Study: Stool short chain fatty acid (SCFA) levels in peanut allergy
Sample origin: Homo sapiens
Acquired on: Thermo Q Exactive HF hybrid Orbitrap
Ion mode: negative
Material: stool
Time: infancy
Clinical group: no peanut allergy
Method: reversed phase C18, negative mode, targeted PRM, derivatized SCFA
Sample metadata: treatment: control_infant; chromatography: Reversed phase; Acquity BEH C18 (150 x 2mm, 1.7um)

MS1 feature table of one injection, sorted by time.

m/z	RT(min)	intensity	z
276.9225	6.20	8.2e3	-
290.9717	6.20	5.4e3	-
278.9715	6.20	5.2e3	-
238.0834	6.21	2.3e4	-
277.9146	6.21	1.7e4	-
403.8792	6.21	1.4e4	-
199.0021	6.21	6.6e3	-
182.8996	6.21	5.5e3	-
345.8648	6.21	5.1e3	-
255.8224	6.21	8.2e3	-
180.8130	6.21	6.9e3	-
423.0083	6.21	6.2e3	-
237.9562	6.21	5.2e3	-
172.9575	6.22	1.2e4	-
389.1022	6.22	6.9e3	-
209.9189	6.22	5.5e3	-
174.9142	6.22	2.2e4	-
235.8618	6.22	1.5e4	-
180.9293	6.22	1.1e4	-
406.0923	6.22	1.0e4	-
226.9113	6.22	5.2e3	-
384.1105	6.22	5.1e3	-
339.9117	6.23	8.7e3	-
371.0615	6.23	5.9e3	-
482.8125	6.23	5.0e3	-
168.9197	6.23	5.0e3	-
381.9337	6.23	1.0e4	-
162.9819	6.23	5.6e3	-
320.0642	6.24	2.4e4	-
391.9626	6.24	1.3e4	-
325.0560	6.24	1.1e4	-
383.9310	6.24	6.4e3	-
265.9110	6.24	6.2e3	-
272.9447	6.24	6.2e3	-
248.9097	6.24	5.0e3	-
188.9488	6.24	6.8e3	-
258.0654	6.24	6.1e3	-
327.9073	6.25	6.2e3	-
179.0345	6.25	6.9e3	-
193.9264	6.25	6.2e3	-
363.8893	6.25	6.1e3	-
200.9193	6.25	5.9e3	-
489.8719	6.25	5.4e3	-
401.9912	6.25	5.2e3	-
209.9291	6.25	5.1e3	-
199.8994	6.26	1.6e4	-
272.9547	6.26	8.4e3	-
182.8996	6.26	5.3e3	-
488.8949	6.26	5.2e3	-
414.8906	6.26	5.5e3	-
161.8844	6.26	5.2e3	-
339.9120	6.27	1.1e4	-
168.9054	6.27	6.3e3	-
309.0847	6.27	8.5e3	-
326.0748	6.27	7.6e3	-
227.9668	6.27	6.3e3	-
160.9616	6.27	5.8e3	-
174.9970	6.27	2.1e4	-
489.8305	6.27	7.0e3	-
298.1049	6.28	1.0e4	-
168.9054	6.28	7.3e3	-
377.8582	6.28	5.6e3	-
278.1150	6.29	8.6e3	-
352.9200	6.29	6.5e3	-
199.0021	6.29	6.4e3	-
259.9165	6.29	5.2e3	-
252.9970	6.30	2.2e4	-
162.8928	6.30	1.1e4	-
183.9127	6.30	6.2e3	-
177.9517	6.30	6.1e3	-
283.9297	6.30	5.4e3	-
174.9152	6.30	2.2e4	-
187.8606	6.30	8.7e3	-
339.9113	6.30	7.8e3	-
347.1375	6.30	6.3e3	-
327.9073	6.30	5.8e3	-
386.0963	6.30	5.3e3	-
385.8342	6.30	5.0e3	-
275.1143	6.30	4.9e3	-
360.9749	6.30	4.9e3	-
284.1418	6.31	2.3e4	-
320.8648	6.31	7.3e3	-
219.8626	6.31	5.6e3	-
165.9314	6.31	5.4e3	-
187.9922	6.31	5.2e3	-
168.9197	6.31	5.0e3	-
423.8439	6.31	5.0e3	-
215.0097	6.31	2.7e4	-
291.0741	6.31	1.4e4	-
287.0791	6.31	1.2e4	-
220.9128	6.31	7.1e3	-
212.9840	6.31	6.2e3	-
288.9014	6.31	5.9e3	-
174.9334	6.31	5.6e3	-
336.1684	6.32	7.7e3	-
401.8830	6.32	5.2e3	-
290.9496	6.32	5.0e3	-
265.9110	6.32	5.0e3	-
322.1525	6.33	7.7e3	-
199.0973	6.33	6.0e3	-
255.9222	6.33	5.3e3	-
174.9966	6.33	2.2e4	-
235.9901	6.33	1.6e4	-
279.1103	6.33	1.3e4	-
228.9636	6.33	6.6e3	-
190.9750	6.33	6.6e3	-
363.8765	6.33	5.6e3	-
181.0160	6.34	1.1e4	-
228.9793	6.34	6.3e3	-
370.8695	6.34	5.2e3	-
343.1054	6.34	2.1e4	-
402.8995	6.34	5.6e3	-
298.9093	6.34	5.5e3	-
323.9388	6.34	5.3e3	-
252.0264	6.34	5.1e3	-
339.9110	6.34	8.9e3	-
207.9844	6.34	7.9e3	-
162.9819	6.34	6.1e3	-
245.9475	6.34	5.1e3	-
165.0187	6.35	5.8e3	-
210.9280	6.35	5.0e3	-
226.9113	6.35	6.3e3	-
488.8950	6.35	5.9e3	-
296.0892	6.36	7.3e3	-
226.8711	6.36	5.9e3	-
389.8925	6.36	5.6e3	-
288.9151	6.36	5.3e3	-
337.1160	6.37	2.1e4	-
173.1178	6.37	7.3e3	-
228.9941	6.37	5.9e3	-
174.9141	6.37	2.3e4	-
235.8614	6.37	1.6e4	-
400.1118	6.37	7.7e3	-
363.8893	6.37	5.5e3	-
308.9075	6.37	5.1e3	-
227.9668	6.37	4.9e3	-
410.8132	6.37	4.9e3	-
266.0787	6.37	1.7e4	-
391.8887	6.37	6.6e3	-
376.8864	6.37	5.4e3	-
280.0079	6.37	4.8e3	-
152.9247	6.38	6.5e3	-
178.9936	6.38	5.7e3	-
369.9225	6.38	5.3e3	-
218.9999	6.38	6.8e3	-
183.9127	6.38	6.3e3	-
212.0199	6.39	2.5e4	-
294.9857	6.39	1.5e4	-
366.8880	6.39	8.8e3	-
168.9054	6.39	7.9e3	-
180.8124	6.39	7.4e3	-
284.9324	6.39	5.4e3	-
411.8556	6.39	5.4e3	-
215.0098	6.39	2.8e4	-
482.8127	6.39	5.3e3	-
355.8938	6.40	5.7e3	-
266.9104	6.40	5.6e3	-
210.9291	6.40	5.0e3	-
181.9264	6.41	9.6e3	-
320.8648	6.41	6.2e3	-
211.9080	6.41	4.8e3	-
419.2409	6.41	7.2e3	-
355.8559	6.41	7.1e3	-
224.0677	6.41	5.2e3	-
171.9859	6.41	5.0e3	-
402.8995	6.42	5.7e3	-
300.9197	6.42	5.6e3	-
174.9965	6.42	2.3e4	-
235.9905	6.42	1.6e4	-
181.0159	6.42	1.1e4	-
180.9307	6.42	6.6e3	-
160.8920	6.42	6.0e3	-
298.1049	6.43	5.6e3	-
447.9102	6.43	5.6e3	-
339.9123	6.43	8.1e3	-
243.0108	6.43	5.7e3	-
210.9292	6.43	5.3e3	-
384.8757	6.43	5.2e3	-
385.8343	6.44	6.0e3	-
277.9370	6.44	5.8e3	-
240.9248	6.44	5.6e3	-
284.9325	6.44	5.1e3	-
492.8067	6.45	5.3e3	-
339.9109	6.45	6.8e3	-
168.9055	6.45	6.4e3	-
169.0864	6.45	6.0e3	-
411.8820	6.45	5.3e3	-
255.9222	6.46	6.1e3	-
179.0345	6.46	6.1e3	-
252.9037	6.46	5.8e3	-
418.8466	6.46	5.8e3	-
174.9976	6.46	1.8e4	-
226.9006	6.46	5.2e3	-
327.0588	6.47	1.4e4	-
180.8129	6.47	6.8e3	-
417.9258	6.47	6.3e3	-
291.8655	6.47	6.0e3	-
360.9749	6.47	5.7e3	-
225.9157	6.48	6.5e3	-
332.0505	6.48	5.5e3	-
288.9151	6.48	5.0e3	-
194.9664	6.49	6.7e3	-
327.9073	6.49	6.2e3	-
277.9370	6.49	5.4e3	-
250.8878	6.49	5.0e3	-
207.0509	6.49	4.9e3	-
187.9342	6.49	7.1e3	-
182.9881	6.49	5.1e3	-
434.8739	6.49	4.9e3	-
180.9294	6.50	1.2e4	-
284.9324	6.50	5.7e3	-
233.9105	6.50	5.6e3	-
369.9223	6.50	5.0e3	-
174.9141	6.50	2.3e4	-
323.1002	6.50	8.3e3	-
226.9696	6.50	6.9e3	-
259.9164	6.50	6.4e3	-
180.9121	6.50	6.3e3	-
390.8752	6.50	5.9e3	-
290.9496	6.50	5.8e3	-
453.8218	6.50	5.0e3	-
283.9297	6.50	4.9e3	-
475.8606	6.50	5.7e3	-
190.8811	6.50	5.5e3	-
215.0097	6.51	2.5e4	-
252.0992	6.51	8.1e3	-
340.0904	6.51	7.1e3	-
171.0194	6.51	7.0e3	-
277.0947	6.51	5.1e3	-
160.9616	6.51	4.8e3	-
189.8577	6.51	5.8e3	-
168.9053	6.51	5.8e3	-
323.9387	6.52	6.0e3	-
492.8067	6.52	5.3e3	-
419.2410	6.52	6.6e3	-
385.9397	6.52	5.9e3	-
166.9427	6.52	5.7e3	-
178.9936	6.52	5.0e3	-
318.9528	6.53	5.3e3	-
209.9189	6.53	4.8e3	-
206.0570	6.53	2.4e4	-
318.8916	6.53	5.0e3	-
174.9967	6.54	2.2e4	-
235.9906	6.54	1.5e4	-
266.0788	6.54	1.4e4	-
336.0416	6.54	7.4e3	-
291.1104	6.54	7.3e3	-
243.0108	6.54	5.3e3	-
181.0159	6.54	1.0e4	-
271.9249	6.54	9.9e3	-
339.9119	6.54	8.3e3	-
290.9716	6.54	5.7e3	-
327.9074	6.54	5.2e3	-
171.0194	6.55	6.8e3	-
488.8952	6.55	6.4e3	-
167.0707	6.55	6.7e3	-
410.8132	6.55	4.9e3	-
159.8861	6.56	1.3e4	-
296.0892	6.56	1.2e4	-
210.8838	6.56	7.1e3	-
219.8626	6.56	6.6e3	-
392.8703	6.56	5.1e3	-
168.9055	6.56	7.1e3	-
356.9415	6.56	7.1e3	-
297.8277	6.56	5.5e3	-
378.8459	6.56	5.4e3	-
195.9067	6.56	5.3e3	-
337.8946	6.56	5.0e3	-
165.9314	6.56	4.8e3	-
287.9132	6.57	5.8e3	-
339.9117	6.57	8.9e3	-
363.8894	6.57	5.7e3	-
183.9127	6.57	5.7e3	-
260.9204	6.57	5.3e3	-
193.9264	6.57	4.8e3	-
174.9142	6.57	2.4e4	-
235.8614	6.57	1.6e4	-
171.9405	6.57	6.0e3	-
245.9475	6.57	5.1e3	-
310.0509	6.58	7.8e3	-
325.9070	6.58	5.8e3	-
165.0187	6.58	5.7e3	-
226.9007	6.58	5.1e3	-
197.9228	6.58	6.1e3	-
199.0973	6.58	5.4e3	-
241.0719	6.58	5.3e3	-
423.8440	6.59	5.2e3	-
231.9556	6.59	5.1e3	-
235.8634	6.60	1.3e4	-
166.9427	6.60	5.3e3	-
174.9155	6.61	1.7e4	-
199.8993	6.61	1.6e4	-
180.8123	6.61	6.8e3	-
339.9118	6.61	6.4e3	-
369.9224	6.61	6.0e3	-
482.8126	6.61	5.6e3	-
400.1117	6.61	6.6e3	-
377.8582	6.61	6.3e3	-
298.8749	6.61	5.1e3	-
174.9966	6.62	2.3e4	-
235.9904	6.62	1.7e4	-
181.0158	6.62	1.1e4	-
207.9841	6.62	7.2e3	-
243.0109	6.62	6.2e3	-
280.0943	6.63	6.3e3	-
362.9416	6.63	5.1e3	-
385.8342	6.63	5.0e3	-
314.9245	6.63	9.4e3	-
283.9473	6.63	7.0e3	-
168.9197	6.63	6.3e3	-
389.8925	6.63	5.2e3	-
339.9109	6.64	7.4e3	-
220.9128	6.64	6.1e3	-
154.0138	6.64	5.5e3	-
398.8872	6.64	4.9e3	-
211.0462	6.65	9.5e3	-
315.0952	6.65	5.8e3	-
199.0973	6.65	5.5e3	-
299.9350	6.65	9.9e3	-
377.9515	6.65	6.0e3	-
177.9517	6.65	5.6e3	-
475.8605	6.65	5.0e3	-
309.9639	6.66	1.8e4	-
423.8437	6.66	8.1e3	-
255.0109	6.66	6.5e3	-
185.0427	6.66	6.3e3	-
281.0103	6.66	6.3e3	-
254.9267	6.66	5.9e3	-
289.9062	6.66	5.8e3	-
290.9496	6.66	5.1e3	-
252.0992	6.66	2.8e4	-
187.8884	6.66	6.6e3	-
453.8219	6.67	5.9e3	-
209.9188	6.67	5.2e3	-
438.8747	6.67	5.0e3	-
240.9030	6.67	5.0e3	-
197.8895	6.67	8.4e3	-
354.8968	6.67	7.0e3	-
235.9625	6.67	6.5e3	-
488.8951	6.67	5.6e3	-
158.0145	6.67	5.5e3	-
235.8615	6.67	1.6e4	-
193.9263	6.67	5.8e3	-
174.9334	6.67	5.7e3	-
283.9297	6.67	5.4e3	-
300.9324	6.67	5.2e3	-
287.9131	6.67	4.9e3	-
168.0020	6.68	2.4e4	-
174.9142	6.68	2.3e4	-
278.9715	6.68	6.0e3	-
233.9105	6.68	5.8e3	-
360.9749	6.68	4.8e3	-
171.0195	6.68	6.1e3	-
264.8727	6.68	5.5e3	-
210.9297	6.68	5.4e3	-
411.8555	6.68	5.0e3	-
172.8674	6.69	1.8e4	-
168.9054	6.69	7.6e3	-
327.9073	6.69	5.6e3	-
188.8872	6.69	5.5e3	-
492.8064	6.69	5.4e3	-
234.0523	6.69	8.1e3	-
180.8123	6.69	7.2e3	-
367.1630	6.69	7.0e3	-
249.9052	6.69	5.5e3	-
220.9128	6.69	5.0e3	-
199.8989	6.70	9.6e3	-
489.8303	6.70	6.6e3	-
181.0159	6.71	1.0e4	-
265.9111	6.71	6.6e3	-
210.9287	6.71	5.4e3	-
168.9484	6.71	5.1e3	-
174.9966	6.71	2.2e4	-
190.9748	6.71	5.7e3	-
308.9075	6.71	5.1e3	-
235.9905	6.71	1.6e4	-
318.9527	6.71	5.9e3	-
463.8966	6.71	4.9e3	-
366.9313	6.72	7.9e3	-
168.9055	6.72	6.9e3	-
207.9844	6.72	6.6e3	-
212.9840	6.72	6.0e3	-
158.0145	6.72	5.7e3	-
238.0470	6.72	1.8e4	-
421.8431	6.72	6.3e3	-
402.8995	6.72	5.9e3	-
488.8951	6.72	5.1e3	-
298.8749	6.72	4.8e3	-
339.9119	6.73	9.5e3	-
271.9023	6.73	7.7e3	-
402.1175	6.73	5.1e3	-
323.9387	6.73	5.4e3	-
199.8991	6.74	1.1e4	-
410.8132	6.74	5.9e3	-
420.8604	6.74	5.8e3	-
475.8605	6.74	5.6e3	-
264.8726	6.74	5.0e3	-
174.9143	6.74	2.3e4	-
235.8613	6.74	1.6e4	-
168.9055	6.74	7.0e3	-
